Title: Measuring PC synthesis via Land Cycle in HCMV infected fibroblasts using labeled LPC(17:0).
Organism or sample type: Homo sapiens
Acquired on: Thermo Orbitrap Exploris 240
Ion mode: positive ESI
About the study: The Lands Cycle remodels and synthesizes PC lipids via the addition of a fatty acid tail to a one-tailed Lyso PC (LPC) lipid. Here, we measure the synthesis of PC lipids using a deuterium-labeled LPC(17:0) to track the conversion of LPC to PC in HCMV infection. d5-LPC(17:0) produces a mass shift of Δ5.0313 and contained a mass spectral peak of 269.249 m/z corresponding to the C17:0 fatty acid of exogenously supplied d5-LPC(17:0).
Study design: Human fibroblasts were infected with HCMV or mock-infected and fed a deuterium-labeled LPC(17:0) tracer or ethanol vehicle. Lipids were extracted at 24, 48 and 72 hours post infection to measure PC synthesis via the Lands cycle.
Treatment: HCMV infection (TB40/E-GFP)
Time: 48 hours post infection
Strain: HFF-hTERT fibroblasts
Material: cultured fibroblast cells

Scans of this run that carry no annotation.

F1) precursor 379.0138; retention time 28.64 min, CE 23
Product m/z & norm. int. \\
55.566 & 7831 \\
56.588 & 8837 \\
60.422 & 8412 \\
67.797 & 8529 \\
82.781 & 7348 \\
83.833 & 8202 \\
106.158 & 7763 \\
206.474 & 7734 \\
213.357 & 7245 \\
225.287 & 7397 \\
269.213 & 8300 \\
317.750 & 9999 \\

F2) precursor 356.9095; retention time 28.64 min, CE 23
Product m/z & norm. int. \\
83.934 & 1952 \\
100.995 & 1892 \\
118.883 & 2128 \\
142.052 & 1916 \\
203.085 & 9999 \\
225.005 & 2094 \\
297.335 & 2266 \\

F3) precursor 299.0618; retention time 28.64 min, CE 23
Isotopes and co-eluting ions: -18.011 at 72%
Product m/z & norm. int. \\
60.077 & 7610 \\
67.962 & 7618 \\
299.061 & 9999 \\

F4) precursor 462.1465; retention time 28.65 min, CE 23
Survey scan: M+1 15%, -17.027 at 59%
Product m/z & norm. int. \\
55.979 & 8027 \\
62.078 & 8446 \\
86.881 & 9540 \\
171.896 & 9179 \\
237.885 & 8246 \\
256.090 & 9999 \\
271.029 & 9052 \\
437.047 & 8461 \\

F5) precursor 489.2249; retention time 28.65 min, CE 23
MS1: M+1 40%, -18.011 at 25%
Product m/z & norm. int. \\
94.856 & 981 \\
219.072 & 997 \\
325.372 & 1078 \\
448.074 & 971 \\
485.962 & 1029 \\
489.225 & 9999 \\

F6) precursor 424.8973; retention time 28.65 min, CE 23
Product m/z & norm. int. \\
54.868 & 7064 \\
61.620 & 8382 \\
62.486 & 8006 \\
65.615 & 7589 \\
65.721 & 7988 \\
66.842 & 9999 \\
69.493 & 8812 \\
73.697 & 9373 \\
77.241 & 9152 \\
96.137 & 8728 \\
104.989 & 8138 \\
127.455 & 7941 \\
231.090 & 8812 \\
268.673 & 8334 \\

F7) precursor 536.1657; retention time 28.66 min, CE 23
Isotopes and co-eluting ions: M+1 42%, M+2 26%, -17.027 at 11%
Product m/z & norm. int. \\
96.891 & 2431 \\
112.099 & 2619 \\
129.958 & 2287 \\
210.767 & 2683 \\
253.247 & 2756 \\
281.050 & 3132 \\
299.062 & 9999 \\
359.031 & 2710 \\
415.037 & 4272 \\
503.108 & 2802 \\

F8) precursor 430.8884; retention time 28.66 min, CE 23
Product m/z & norm. int. \\
62.927 & 2607 \\
77.094 & 2990 \\
217.059 & 2961 \\
245.033 & 2810 \\
307.059 & 2881 \\
355.706 & 3125 \\
361.026 & 9999 \\

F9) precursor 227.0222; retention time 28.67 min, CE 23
Product m/z & norm. int. \\
54.415 & 9203 \\
64.060 & 8544 \\
65.473 & 9037 \\
66.946 & 9999 \\
81.414 & 8363 \\
157.411 & 7714 \\
164.985 & 8617 \\
168.301 & 8422 \\
181.483 & 8774 \\

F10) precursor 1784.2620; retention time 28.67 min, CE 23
Product m/z & norm. int. \\
208.862 & 7719 \\
212.862 & 8988 \\
246.320 & 9940 \\
250.729 & 9965 \\
286.696 & 8149 \\
290.751 & 8568 \\
371.779 & 8656 \\
410.116 & 9999 \\
427.444 & 9013 \\
481.305 & 8686 \\
497.814 & 9286 \\
508.570 & 9560 \\
654.546 & 8774 \\

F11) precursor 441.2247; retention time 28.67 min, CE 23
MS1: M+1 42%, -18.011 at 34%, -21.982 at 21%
Product m/z & norm. int. \\
89.876 & 490 \\
125.030 & 494 \\
441.224 & 9999 \\

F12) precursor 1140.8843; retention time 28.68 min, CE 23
Product m/z & norm. int. \\
202.066 & 9965 \\
202.089 & 9999 \\
426.830 & 5380 \\
482.294 & 5107 \\
574.925 & 6118 \\
673.624 & 5434 \\

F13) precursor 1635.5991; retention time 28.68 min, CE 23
Product m/z & norm. int. \\
160.836 & 9711 \\
333.788 & 8383 \\
527.819 & 9999 \\
1071.193 & 9984 \\

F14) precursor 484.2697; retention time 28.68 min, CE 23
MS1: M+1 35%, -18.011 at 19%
Product m/z & norm. int. \\
91.118 & 8832 \\
184.978 & 9320 \\
239.157 & 9384 \\
314.142 & 9359 \\
453.897 & 9999 \\
463.411 & 9999 \\

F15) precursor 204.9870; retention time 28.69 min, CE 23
Product m/z & norm. int. \\
88.978 & 1247 \\
148.813 & 869 \\
159.026 & 878 \\
204.987 & 9999 \\

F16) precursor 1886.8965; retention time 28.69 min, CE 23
Product m/z & norm. int. \\
162.065 & 8446 \\
174.490 & 8866 \\
207.128 & 7612 \\
387.266 & 8422 \\
897.999 & 9154 \\
911.915 & 9848 \\
932.316 & 9999 \\
1008.224 & 8666 \\

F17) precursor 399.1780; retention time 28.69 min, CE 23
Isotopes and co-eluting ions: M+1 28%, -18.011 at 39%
Product m/z & norm. int. \\
59.720 & 206 \\
61.023 & 225 \\
94.302 & 207 \\
95.822 & 224 \\
115.399 & 217 \\
191.032 & 219 \\
230.656 & 207 \\
399.178 & 9999 \\

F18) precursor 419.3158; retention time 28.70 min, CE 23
Product m/z & norm. int. \\
50.715 & 9999 \\
61.080 & 8163 \\
107.023 & 8905 \\
124.487 & 8383 \\
144.584 & 7914 \\
178.176 & 8559 \\
365.463 & 9486 \\

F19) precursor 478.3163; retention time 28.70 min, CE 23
Product m/z & norm. int. \\
61.920 & 8090 \\
104.911 & 8559 \\
136.156 & 9696 \\
136.163 & 8051 \\
288.053 & 8852 \\
433.115 & 9999 \\

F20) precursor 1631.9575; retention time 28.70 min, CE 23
Product m/z & norm. int. \\
164.084 & 6606 \\
175.097 & 7587 \\
244.168 & 7631 \\
342.099 & 8564 \\
357.097 & 7182 \\
639.781 & 8241 \\
1152.417 & 9999 \\

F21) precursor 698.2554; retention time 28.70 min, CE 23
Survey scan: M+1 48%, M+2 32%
Product m/z & norm. int. \\
221.085 & 6181 \\
239.095 & 9999 \\
295.103 & 9379 \\
417.510 & 4289 \\
528.006 & 4887 \\
557.261 & 3803 \\
565.697 & 3864 \\
677.919 & 4438 \\

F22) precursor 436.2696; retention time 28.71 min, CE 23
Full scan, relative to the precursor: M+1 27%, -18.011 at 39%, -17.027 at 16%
Product m/z & norm. int. \\
68.095 & 9228 \\
69.995 & 9701 \\
117.055 & 9999 \\
196.844 & 9521 \\
210.998 & 9911 \\
245.133 & 9267 \\
250.257 & 9179 \\
250.815 & 8676 \\
257.913 & 9545 \\
283.775 & 9311 \\

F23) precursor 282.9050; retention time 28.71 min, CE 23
Product m/z & norm. int. \\
68.904 & 9122 \\
76.055 & 9999 \\
108.859 & 9655 \\
180.148 & 8671 \\
249.199 & 8516 \\

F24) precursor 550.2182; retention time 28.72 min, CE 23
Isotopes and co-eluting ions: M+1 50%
Product m/z & norm. int. \\
58.198 & 7231 \\
124.570 & 7992 \\
189.731 & 8256 \\
229.460 & 8803 \\
471.514 & 9120 \\
479.097 & 9999 \\

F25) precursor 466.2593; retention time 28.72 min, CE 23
Product m/z & norm. int. \\
119.145 & 9999 \\
196.060 & 9955 \\
236.889 & 9545 \\
389.261 & 9584 \\

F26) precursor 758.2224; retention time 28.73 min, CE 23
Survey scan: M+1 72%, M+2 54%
Product m/z & norm. int. \\
107.967 & 735 \\
149.045 & 1803 \\
167.056 & 1197 \\
221.085 & 2051 \\
225.043 & 804 \\
239.095 & 2178 \\
281.051 & 4228 \\
295.103 & 826 \\
299.062 & 9999 \\
322.829 & 643 \\
341.018 & 1811 \\
355.070 & 5322 \\
359.028 & 4431 \\
415.036 & 5571 \\
429.088 & 7411 \\
475.006 & 637 \\
503.107 & 7245 \\
563.081 & 771 \\

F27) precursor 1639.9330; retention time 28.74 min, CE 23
Product m/z & norm. int. \\
163.624 & 8998 \\
186.000 & 8525 \\
220.332 & 8456 \\
231.478 & 7973 \\
257.232 & 9765 \\
272.608 & 8378 \\
281.550 & 8261 \\
457.034 & 9999 \\
501.639 & 8505 \\
537.557 & 8573 \\
543.214 & 9804 \\
550.446 & 7826 \\
991.857 & 9535 \\
1014.560 & 8647 \\
1092.403 & 9618 \\
1096.744 & 8681 \\

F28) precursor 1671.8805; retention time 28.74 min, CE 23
Product m/z & norm. int. \\
168.753 & 8432 \\
337.844 & 7426 \\
723.916 & 7846 \\
962.652 & 9189 \\
1359.409 & 9999 \\

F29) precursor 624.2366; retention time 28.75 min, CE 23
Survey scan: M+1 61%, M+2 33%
Product m/z & norm. int. \\
100.968 & 8212 \\
101.972 & 7616 \\
128.894 & 8232 \\
260.730 & 9071 \\
295.103 & 9999 \\
330.215 & 9892 \\
459.354 & 9330 \\
511.792 & 9291 \\
622.000 & 9599 \\

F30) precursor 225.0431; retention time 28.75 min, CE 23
Product m/z & norm. int. \\
81.929 & 3704 \\
90.018 & 3536 \\
179.156 & 3627 \\
225.043 & 9999 \\

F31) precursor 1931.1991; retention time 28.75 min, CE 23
Product m/z & norm. int. \\
193.630 & 5117 \\
199.544 & 4909 \\
202.089 & 9999 \\
226.478 & 5590 \\
275.214 & 5903 \\
477.843 & 5810 \\
737.870 & 7221 \\
870.008 & 5292 \\
1750.511 & 5869 \\

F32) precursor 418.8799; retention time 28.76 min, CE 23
Product m/z & norm. int. \\
92.913 & 6825 \\
282.907 & 8149 \\
327.207 & 9999 \\
351.232 & 8232 \\

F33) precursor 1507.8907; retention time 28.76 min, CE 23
Product m/z & norm. int. \\
162.196 & 8920 \\
165.596 & 9628 \\
168.980 & 9330 \\
185.440 & 9291 \\
222.963 & 8666 \\
282.380 & 8373 \\
450.286 & 9872 \\
861.159 & 9999 \\
1030.921 & 9672 \\
1114.043 & 9359 \\
1373.009 & 9740 \\

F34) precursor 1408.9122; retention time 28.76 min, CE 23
Product m/z & norm. int. \\
166.883 & 7592 \\
202.089 & 9999 \\
229.053 & 5737 \\
363.919 & 6176 \\
644.660 & 8114 \\
737.937 & 6425 \\
1045.634 & 7558 \\
1217.423 & 7641 \\
1220.422 & 7172 \\
1273.760 & 6576 \\
1291.481 & 7446 \\

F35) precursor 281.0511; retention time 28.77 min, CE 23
Product m/z & norm. int. \\
61.793 & 4458 \\
69.525 & 3899 \\
70.390 & 4140 \\
76.114 & 5102 \\
85.075 & 4379 \\
90.789 & 4226 \\
106.621 & 4233 \\
126.503 & 4733 \\
150.809 & 4326 \\
281.052 & 9999 \\

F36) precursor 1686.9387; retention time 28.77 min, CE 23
Product m/z & norm. int. \\
156.190 & 9999 \\
185.762 & 7792 \\
299.063 & 7299 \\
1218.881 & 9638 \\
1225.192 & 8637 \\
1427.526 & 9687 \\
1439.358 & 9369 \\
1440.948 & 8168 \\

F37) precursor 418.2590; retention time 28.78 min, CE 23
Product m/z & norm. int. \\
52.723 & 7118 \\
53.107 & 9999 \\
53.891 & 7182 \\
116.907 & 7280 \\
125.350 & 6991 \\
206.610 & 7572 \\
210.759 & 8759 \\

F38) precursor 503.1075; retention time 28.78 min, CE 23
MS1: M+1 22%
Product m/z & norm. int. \\
72.092 & 1454 \\
97.917 & 1533 \\
129.888 & 1681 \\
149.045 & 2719 \\
167.056 & 2790 \\
281.050 & 2262 \\
299.062 & 9999 \\
350.890 & 1949 \\
359.028 & 2585 \\
415.036 & 5790 \\
417.193 & 2047 \\
465.112 & 1869 \\

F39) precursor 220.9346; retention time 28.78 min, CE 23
Product m/z & norm. int. \\
90.977 & 9999 \\
164.936 & 1915 \\

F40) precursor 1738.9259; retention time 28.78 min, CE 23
Product m/z & norm. int. \\
336.398 & 9999 \\
378.210 & 7680 \\
1338.700 & 8461 \\
1486.389 & 8876 \\

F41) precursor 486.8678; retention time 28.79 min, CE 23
Product m/z & norm. int. \\
121.080 & 9999 \\
209.037 & 8163 \\
222.859 & 8593 \\
301.903 & 8564 \\

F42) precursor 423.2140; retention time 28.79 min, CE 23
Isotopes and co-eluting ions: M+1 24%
Product m/z & norm. int. \\
109.855 & 892 \\
127.056 & 1096 \\
354.178 & 977 \\
377.055 & 940 \\
401.383 & 1005 \\
423.214 & 9999 \\

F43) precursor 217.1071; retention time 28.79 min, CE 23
Product m/z & norm. int. \\
84.028 & 1767 \\
155.071 & 2163 \\
183.891 & 1739 \\
190.024 & 1852 \\
191.839 & 1836 \\
217.107 & 9999 \\

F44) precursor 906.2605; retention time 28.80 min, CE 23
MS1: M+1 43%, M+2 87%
Product m/z & norm. int. \\
114.049 & 3471 \\
122.996 & 3515 \\
164.793 & 3742 \\
355.070 & 9999 \\
359.028 & 4494 \\
429.089 & 9355 \\
501.027 & 3662 \\
604.082 & 4370 \\

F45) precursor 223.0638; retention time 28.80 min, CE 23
Product m/z & norm. int. \\
63.093 & 1744 \\
123.920 & 2024 \\
223.064 & 9999 \\

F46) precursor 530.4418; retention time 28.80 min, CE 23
Product m/z & norm. int. \\
90.868 & 8417 \\
94.051 & 7758 \\
125.931 & 8788 \\
127.010 & 7397 \\
162.879 & 7944 \\
176.897 & 7734 \\
186.924 & 7450 \\
228.946 & 8500 \\
229.142 & 7792 \\
236.930 & 7724 \\
444.357 & 9999 \\

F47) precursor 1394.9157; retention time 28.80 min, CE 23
Product m/z & norm. int. \\
182.293 & 8876 \\
234.082 & 9115 \\
493.624 & 9560 \\
925.675 & 9999 \\

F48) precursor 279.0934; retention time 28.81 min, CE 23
Product m/z & norm. int. \\
84.945 & 2467 \\
142.083 & 2544 \\
149.022 & 2558 \\
183.896 & 2632 \\
222.191 & 2619 \\
233.084 & 2605 \\
255.090 & 2790 \\
279.093 & 9999 \\

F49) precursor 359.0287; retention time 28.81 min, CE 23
Product m/z & norm. int. \\
61.973 & 9999 \\
197.992 & 8349 \\
329.364 & 8988 \\

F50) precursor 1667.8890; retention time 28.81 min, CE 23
Product m/z & norm. int. \\
190.945 & 9032 \\
692.984 & 9218 \\
1129.008 & 9999 \\
1431.861 & 8832 \\
1592.078 & 8935 \\

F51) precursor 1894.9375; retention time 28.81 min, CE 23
Product m/z & norm. int. \\
152.517 & 9999 \\
157.263 & 8681 \\
354.354 & 7919 \\
1440.584 & 8857 \\
1521.973 & 8407 \\
1777.547 & 8857 \\

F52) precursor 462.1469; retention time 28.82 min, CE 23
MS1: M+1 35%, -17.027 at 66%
Product m/z & norm. int. \\
57.480 & 9325 \\
84.339 & 9999 \\
101.538 & 9418 \\
227.828 & 8505 \\

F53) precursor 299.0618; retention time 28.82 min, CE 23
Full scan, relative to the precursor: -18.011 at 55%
Product m/z & norm. int. \\
70.960 & 9999 \\
148.834 & 8568 \\

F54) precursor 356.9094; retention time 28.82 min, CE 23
Product m/z & norm. int. \\
75.081 & 8080 \\
76.932 & 9999 \\
224.778 & 8015 \\
237.098 & 9691 \\
327.791 & 8120 \\

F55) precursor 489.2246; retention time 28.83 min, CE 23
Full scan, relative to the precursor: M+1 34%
Product m/z & norm. int. \\
84.040 & 720 \\
228.180 & 684 \\
252.727 & 839 \\
489.225 & 9999 \\

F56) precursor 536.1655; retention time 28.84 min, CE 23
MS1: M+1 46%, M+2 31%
Product m/z & norm. int. \\
64.042 & 2744 \\
162.849 & 3020 \\
200.836 & 2683 \\
208.206 & 2481 \\
253.881 & 2780 \\
281.052 & 6093 \\
299.061 & 9999 \\
503.108 & 4201 \\

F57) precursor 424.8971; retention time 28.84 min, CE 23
Product m/z & norm. int. \\
66.893 & 9999 \\
115.923 & 9004 \\
183.020 & 8059 \\
196.039 & 9461 \\
405.247 & 9159 \\

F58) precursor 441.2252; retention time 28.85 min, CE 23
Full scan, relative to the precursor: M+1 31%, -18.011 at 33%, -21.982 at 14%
Product m/z & norm. int. \\
55.048 & 368 \\
66.081 & 375 \\
177.207 & 362 \\
235.761 & 384 \\
260.982 & 339 \\
269.953 & 381 \\
306.202 & 429 \\
390.786 & 373 \\
441.225 & 9999 \\

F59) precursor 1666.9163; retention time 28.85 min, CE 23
Product m/z & norm. int. \\
205.399 & 8490 \\
471.952 & 8720 \\
578.955 & 9286 \\
597.408 & 9999 \\
757.535 & 9691 \\

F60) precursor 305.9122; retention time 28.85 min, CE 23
Product m/z & norm. int. \\
95.463 & 6684 \\
113.992 & 6650 \\
118.229 & 9999 \\
136.347 & 7602 \\
248.476 & 6503 \\
297.764 & 6962 \\

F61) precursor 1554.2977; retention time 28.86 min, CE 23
Product m/z & norm. int. \\
180.778 & 5839 \\
194.718 & 6489 \\
202.066 & 9999 \\
285.271 & 7377 \\
554.115 & 7416 \\

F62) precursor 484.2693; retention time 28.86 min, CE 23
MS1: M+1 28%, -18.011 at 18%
Product m/z & norm. int. \\
60.888 & 6572 \\
65.919 & 6625 \\
77.000 & 7192 \\
124.150 & 6445 \\
211.927 & 7231 \\
377.804 & 7104 \\
484.274 & 9999 \\

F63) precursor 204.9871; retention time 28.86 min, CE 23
Product m/z & norm. int. \\
75.975 & 1377 \\
84.866 & 1118 \\
88.978 & 2934 \\
98.061 & 1264 \\
119.007 & 1179 \\
132.169 & 1241 \\
204.987 & 9999 \\

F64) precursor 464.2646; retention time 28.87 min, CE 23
Product m/z & norm. int. \\
54.143 & 8007 \\
64.156 & 7626 \\
109.161 & 7055 \\
302.431 & 9203 \\
367.459 & 9999 \\
396.625 & 8500 \\

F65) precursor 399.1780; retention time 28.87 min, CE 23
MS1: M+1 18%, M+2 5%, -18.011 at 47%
Product m/z & norm. int. \\
88.978 & 343 \\
160.162 & 271 \\
252.106 & 254 \\
253.930 & 272 \\
399.177 & 9999 \\

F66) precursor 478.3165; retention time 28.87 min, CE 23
Product m/z & norm. int. \\
78.800 & 9999 \\
117.407 & 9921 \\
157.795 & 8466 \\
168.796 & 7616 \\
189.248 & 9911 \\
228.935 & 8783 \\

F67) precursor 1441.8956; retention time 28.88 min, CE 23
Product m/z & norm. int. \\
258.733 & 8149 \\
760.845 & 9999 \\
898.339 & 8969 \\
1147.111 & 8744 \\
1210.493 & 9203 \\

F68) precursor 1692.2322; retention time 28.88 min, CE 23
Product m/z & norm. int. \\
151.510 & 4770 \\
151.676 & 4809 \\
164.376 & 5126 \\
202.089 & 9999 \\
402.994 & 5605 \\
673.716 & 5331 \\
746.973 & 5580 \\
1504.588 & 5522 \\
1607.776 & 6342 \\

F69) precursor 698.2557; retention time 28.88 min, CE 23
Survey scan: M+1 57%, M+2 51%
Product m/z & norm. int. \\
76.044 & 5654 \\
128.896 & 5273 \\
221.084 & 6518 \\
239.096 & 8188 \\
276.185 & 4882 \\
295.102 & 9633 \\
369.122 & 9999 \\
589.526 & 5107 \\

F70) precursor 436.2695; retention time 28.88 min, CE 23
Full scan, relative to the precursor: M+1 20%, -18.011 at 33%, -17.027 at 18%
Product m/z & norm. int. \\
56.923 & 5375 \\
65.069 & 5253 \\
67.030 & 5234 \\
121.867 & 5585 \\
154.170 & 6201 \\
202.089 & 9999 \\

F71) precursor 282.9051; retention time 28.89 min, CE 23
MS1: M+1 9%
Product m/z & norm. int. \\
55.594 & 8189 \\
59.413 & 7835 \\
60.188 & 7982 \\
84.598 & 8443 \\
100.734 & 7842 \\
103.433 & 9151 \\
118.005 & 9124 \\
130.253 & 9939 \\
177.302 & 9999 \\
215.568 & 7915 \\
259.641 & 7468 \\

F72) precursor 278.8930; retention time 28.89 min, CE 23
Product m/z & norm. int. \\
58.066 & 9129 \\
121.908 & 9499 \\
130.041 & 8674 \\
140.110 & 9999 \\
257.083 & 8440 \\

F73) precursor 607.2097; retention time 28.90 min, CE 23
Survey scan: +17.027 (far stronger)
Product m/z & norm. int. \\
173.161 & 7446 \\
368.789 & 8202 \\
405.767 & 7265 \\
501.562 & 9999 \\

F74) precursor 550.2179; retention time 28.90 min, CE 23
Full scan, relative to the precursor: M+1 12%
Product m/z & norm. int. \\
58.644 & 9999 \\
63.198 & 7968 \\
70.649 & 7797 \\
71.538 & 7572 \\
84.389 & 8241 \\
87.218 & 7665 \\
88.754 & 8119 \\
103.442 & 8173 \\
113.153 & 9667 \\
189.304 & 8095 \\
479.096 & 8803 \\
